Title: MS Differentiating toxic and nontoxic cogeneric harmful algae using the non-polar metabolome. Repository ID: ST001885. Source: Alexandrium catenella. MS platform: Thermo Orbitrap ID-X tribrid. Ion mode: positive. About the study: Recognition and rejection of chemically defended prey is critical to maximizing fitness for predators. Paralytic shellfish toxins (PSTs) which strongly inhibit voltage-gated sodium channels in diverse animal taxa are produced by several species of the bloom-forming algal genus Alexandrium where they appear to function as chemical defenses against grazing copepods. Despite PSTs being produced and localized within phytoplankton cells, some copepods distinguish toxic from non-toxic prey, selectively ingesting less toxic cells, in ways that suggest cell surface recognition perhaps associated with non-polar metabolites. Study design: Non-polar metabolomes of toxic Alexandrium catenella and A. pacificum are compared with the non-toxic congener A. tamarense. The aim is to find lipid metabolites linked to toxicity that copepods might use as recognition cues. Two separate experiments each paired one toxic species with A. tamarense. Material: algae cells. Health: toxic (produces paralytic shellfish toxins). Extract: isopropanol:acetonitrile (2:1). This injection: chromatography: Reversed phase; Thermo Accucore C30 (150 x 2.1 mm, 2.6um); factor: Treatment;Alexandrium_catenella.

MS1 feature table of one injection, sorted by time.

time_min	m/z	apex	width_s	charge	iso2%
9.30	173.449	8.5e5	4	-	-
9.30	899.747	7.5e5	6	1	-
9.30	892.832	5.6e5	6	1	-
9.30	1718.540	5.1e5	4	1	-
9.30	1274.050	4.1e5	6	-	-
9.31	936.896	1.2e6	4	1	25
9.31	886.782	8.1e5	6	-	-
9.31	1099.967	6.7e5	8	-	-
9.31	1032.911	5.0e5	4	1	-
9.32	857.757	1.0e6	5	1	-
9.32	941.732	4.1e5	6	1	-
9.33	1074.964	2.7e6	8	1	36
9.33	1006.895	2.2e6	3	1	33
9.33	458.420	9.7e5	144	-	-
9.33	1150.986	8.9e5	2	1	-
9.33	1079.919	7.1e5	4	1	-
9.33	1145.042	5.3e5	7	-	-
9.34	794.681	1.5e6	4	1	18
9.34	1053.903	8.0e5	3	1	-
9.34	1174.995	5.8e5	9	-	-
9.34	1120.030	4.8e5	6	-	-
9.34	806.796	4.3e5	3	1	-
9.36	954.849	1.9e6	8	1	17
9.36	1153.934	5.5e5	6	1	-
9.37	1148.979	2.8e6	9	1	-
9.37	1127.919	1.3e6	6	1	-
9.37	1193.042	7.9e5	6	1	-
9.37	1020.875	7.7e5	4	1	28
9.37	1207.057	5.7e5	6	1	-
9.37	1315.203	5.6e5	3	1	51
9.38	301.141	4.3e5	11	-	-
9.39	1175.998	4.3e5	11	-	-
9.40	1100.979	3.5e6	4	1	31
9.40	1155.950	2.2e6	4	1	33
9.40	1221.073	1.5e6	6	1	37
9.40	1235.089	1.3e6	6	1	46
9.40	956.864	1.1e6	4	1	25
9.40	1105.935	7.4e5	4	1	33
9.40	1011.835	7.4e5	3	1	21
9.40	750.559	5.9e5	147	-	-
9.40	1171.058	5.1e5	4	1	-
9.40	1119.026	4.6e5	8	-	-
9.40	1185.073	4.1e5	4	1	-
9.41	1048.948	2.5e6	8	1	64
9.41	1181.966	9.3e5	6	1	34
9.41	1195.057	6.7e5	4	1	40
9.41	1076.958	5.1e5	4	1	36
9.41	892.833	5.1e5	5	1	22
9.41	472.436	4.7e5	143	-	-
9.41	1090.974	4.2e5	4	1	33
9.41	822.713	3.9e5	5	1	23
9.41	1129.935	9.6e5	4	1	25
9.41	1209.072	5.5e5	5	1	40
9.41	1261.105	5.5e5	5	1	-
9.41	1247.089	5.5e5	8	1	-
9.41	1000.927	5.2e5	5	1	-
9.41	1014.943	4.5e5	4	1	-
9.42	1203.026	2.0e6	4	1	39
9.42	985.820	1.3e6	4	1	24
9.42	906.885	1.2e6	4	1	23
9.42	1064.958	1.1e6	4	1	35
9.42	841.762	1.0e6	3	1	13
9.42	920.901	9.6e5	4	1	19
9.42	916.870	5.3e5	3	1	20
9.43	876.802	1.6e6	2	-	-
9.43	822.755	1.4e6	2	1	-
9.43	848.770	1.3e6	2	1	-
9.43	850.786	1.2e6	6	-	-
9.43	922.786	1.1e6	2	1	19
9.43	1058.911	1.0e6	4	1	33
9.43	960.932	9.2e5	3	1	20
9.43	894.755	8.7e5	2	1	-
9.43	896.771	7.1e5	2	-	-
9.43	974.948	7.1e5	3	1	25
9.43	868.739	5.9e5	3	1	-
9.43	895.809	4.8e5	3	1	22
9.43	794.724	4.7e5	2	1	-
9.43	886.692	4.4e5	3	-	-
9.43	968.771	4.1e5	2	-	-
9.44	864.838	1.1e6	3	1	20
9.44	1303.058	9.7e5	3	1	48
9.44	880.870	8.7e5	3	1	27
9.44	894.885	8.1e5	3	1	25
9.44	815.747	7.2e5	3	1	27
9.44	1329.073	4.9e5	4	1	50
9.46	764.575	5.2e5	13	-	-
9.47	1161.073	1.4e6	4	1	30
9.48	1147.058	2.1e6	4	1	28
9.48	1081.935	2.0e6	4	1	28
9.48	937.820	1.1e6	3	1	17
9.48	1126.995	1.0e6	4	1	26
9.49	1002.942	2.1e6	4	1	26
9.49	1050.964	1.8e6	3	1	30
9.49	1016.958	1.6e6	4	1	27
9.49	982.880	1.5e6	6	1	27
9.49	956.864	1.3e6	4	1	25
9.49	935.874	1.1e6	3	1	-
9.49	1821.679	7.9e5	4	1	106
9.49	1154.013	7.8e5	5	1	-
9.50	1795.664	2.7e6	2	1	86
9.50	1107.950	1.4e6	4	1	34
9.50	1173.073	1.1e6	4	1	33
9.50	1187.089	1.0e6	4	1	31
9.50	948.895	6.7e5	4	1	-
9.50	1800.619	6.5e5	2	1	90
9.50	1297.126	4.3e5	3	1	-
9.50	1770.651	4.1e5	2	-	-
9.51	962.911	1.1e6	3	1	-
9.51	938.854	5.0e5	3	1	-
9.51	1034.927	4.6e5	3	1	-
9.52	1229.042	1.4e6	3	1	-
9.52	1333.250	1.3e6	4	1	43
9.52	806.796	1.0e6	3	1	14
9.52	950.911	9.5e5	3	1	21
9.52	1557.450	8.4e5	3	1	59
9.52	173.449	4.9e5	6	-	-
9.52	1562.405	4.0e5	3	1	56
9.53	371.316	2.0e6	24	1	-
9.53	1156.029	5.8e5	4	-	-
9.53	1975.794	5.7e5	3	1	-
9.53	1359.266	4.9e5	3	1	55
9.53	798.588	4.3e5	5	-	-
9.53	668.634	2.1e6	4	1	14
9.53	1969.835	1.8e6	3	1	-
9.53	1958.838	1.0e6	3	1	41
9.53	1303.211	5.3e5	3	1	-
9.53	1957.835	5.1e5	3	-	-
9.53	1155.026	5.0e5	3	-	-
9.53	1324.190	4.9e5	3	1	-
9.53	361.222	4.6e5	9	1	-
9.53	205.086	4.6e5	39	-	-
9.53	1302.208	3.9e5	3	-	-
9.54	369.352	3.1e6	4	1	5
9.54	1129.011	2.2e6	4	1	33
9.54	279.159	1.6e6	140	1	-
9.54	1307.235	1.4e6	3	1	49
9.54	1183.982	1.3e6	3	1	35
9.54	338.342	8.5e5	138	1	-
9.55	1943.820	9.9e5	3	1	-
9.55	836.728	9.9e5	3	1	22
9.55	1249.105	8.6e5	4	1	41
9.55	822.755	6.9e5	2	-	-
9.55	1263.120	5.7e5	4	1	51
9.55	1931.820	5.6e5	3	1	76
9.55	1281.219	4.5e5	3	1	54
9.55	1209.997	4.3e5	4	1	47
9.55	894.755	4.0e5	4	-	-
9.56	1347.266	1.4e6	4	1	53
9.56	1917.804	5.4e5	2	1	110
9.56	480.396	5.0e5	145	-	-
9.56	1973.854	4.5e5	6	1	23
9.57	1267.203	9.2e5	3	1	53
9.58	958.880	3.6e6	4	1	-
9.58	1092.990	1.4e6	3	1	30
9.58	1013.851	1.2e6	3	1	27
9.58	984.896	1.0e6	3	1	22
9.58	1119.005	7.6e5	3	1	28
9.58	1039.867	6.9e5	3	1	26
9.58	1231.057	4.9e5	4	1	42
9.58	1028.959	4.2e5	4	1	-
9.59	1078.974	1.8e6	3	1	33
9.59	1375.297	4.2e5	3	1	57
9.60	838.823	1.3e6	3	1	-
9.60	1060.927	6.5e5	3	1	20
9.60	464.373	5.9e5	144	-	-
9.61	1109.966	3.8e6	4	1	30
9.61	1189.104	3.7e6	3	1	38
9.62	1078.995	2.4e6	3	1	27
9.62	987.915	5.5e5	8	-	-
9.62	1163.088	4.3e5	3	1	33
9.62	1149.073	4.2e5	3	1	41
9.63	1201.104	1.1e6	4	1	46
9.63	1135.981	1.0e6	4	1	31
9.63	1030.974	9.9e5	7	1	27
9.63	1215.120	9.2e5	4	1	36
9.63	1044.990	7.7e5	4	1	-
9.63	1157.042	7.3e5	3	1	33
9.64	878.816	5.9e5	3	-	-
9.64	965.851	4.8e5	7	1	28
9.64	1411.152	4.7e5	3	1	52
9.64	1257.073	1.3e6	3	1	40
9.66	939.835	3.7e6	3	1	18
9.66	978.943	6.1e5	4	1	24
9.66	990.943	3.9e5	4	1	-
9.66	913.820	3.8e5	3	1	-
9.66	878.818	3.8e5	4	-	-
9.67	992.958	4.1e5	4	1	37
9.68	1241.021	1.1e6	3	1	39
9.69	479.392	3.2e6	145	-	-
9.69	986.911	7.8e5	8	-	-
9.71	1403.328	3.7e6	3	1	56
9.71	1386.302	4.1e5	3	1	68
9.72	1036.927	9.0e5	4	1	31
9.72	710.681	3.9e5	3	1	15
9.73	1159.057	1.8e6	4	1	24
9.73	1377.313	1.6e6	3	1	53
9.74	1137.997	2.7e6	4	1	28
9.74	1203.120	2.7e6	4	1	34
9.74	1217.136	2.0e6	4	1	40
9.75	1107.026	8.6e5	3	1	36
9.75	1088.958	7.2e5	3	1	32
9.75	1351.297	4.3e5	3	1	52
9.76	448.327	5.6e5	142	-	-
9.79	1059.005	6.4e5	3	1	29
9.80	1032.989	4.3e6	4	1	29
9.80	1047.005	3.5e6	4	1	23
9.80	967.866	2.8e6	4	1	24
9.81	936.896	1.4e6	3	1	22
9.86	850.786	3.9e5	3	-	-
9.89	850.786	4.7e5	3	-	-
9.95	990.942	7.1e5	3	1	22
10.14	848.770	1.0e6	2	1	-
10.14	876.802	9.2e5	2	1	15
10.14	822.755	9.0e5	2	1	11
10.14	922.786	8.4e5	2	1	18
10.14	850.786	7.6e5	2	1	20
10.14	894.755	5.7e5	2	1	-
10.14	868.739	4.9e5	2	1	-
10.18	1301.166	8.6e5	4	1	54
10.33	493.408	1.7e6	144	-	-
10.59	473.431	3.9e5	132	-	-
10.63	430.914	4.0e5	32	-	-
11.00	876.802	4.2e5	2	1	-
11.00	822.755	3.9e5	2	1	13
11.47	922.786	4.3e5	2	1	-
11.69	413.266	3.3e6	105	1	-
11.70	301.141	1.4e6	107	-	-
11.70	393.297	5.2e5	94	1	-
11.72	876.802	3.1e6	2	1	-
11.72	822.755	2.8e6	2	1	-
11.72	922.786	2.7e6	2	1	-
11.72	848.770	2.7e6	2	1	-
11.72	850.786	2.0e6	2	1	18
11.72	894.755	1.8e6	2	1	-
11.72	868.739	1.3e6	2	1	-
11.72	896.770	1.2e6	2	1	-
11.72	794.724	9.8e5	2	1	-
11.72	968.770	8.3e5	2	1	-
11.72	948.802	6.9e5	2	-	-
11.72	886.692	6.2e5	2	-	-
11.72	892.833	6.2e5	2	1	-
11.72	881.757	5.4e5	2	1	-
11.72	927.742	5.4e5	2	-	-
11.72	827.710	5.3e5	2	-	-
11.72	853.726	5.2e5	2	-	-
11.72	946.880	4.9e5	3	-	-
11.72	814.620	4.6e5	2	-	-
11.72	918.849	4.5e5	2	1	-
11.72	906.849	4.3e5	2	1	-
11.72	844.739	4.3e5	2	-	-
11.75	498.901	1.3e6	7	1	3
11.75	566.889	1.2e6	7	-	-
11.75	702.864	1.1e6	7	1	5
11.75	770.851	1.0e6	7	1	5
11.75	634.876	9.6e5	7	1	5
11.75	838.838	8.1e5	7	1	3
11.75	395.411	3.9e5	4	1	-
11.76	226.951	2.0e6	7	-	-
11.76	430.914	1.8e6	7	1	2
11.76	362.926	9.2e5	7	1	-
11.76	906.826	6.9e5	6	1	-
11.76	1042.801	5.5e5	5	1	4
11.76	1110.788	4.3e5	6	1	-
11.77	974.813	5.9e5	7	1	7
11.77	158.964	4.8e5	7	-	-
11.86	800.604	1.1e6	5	1	14
11.86	814.619	7.6e5	5	1	15
11.86	786.588	3.9e5	6	1	16
11.87	772.572	6.6e5	5	1	11
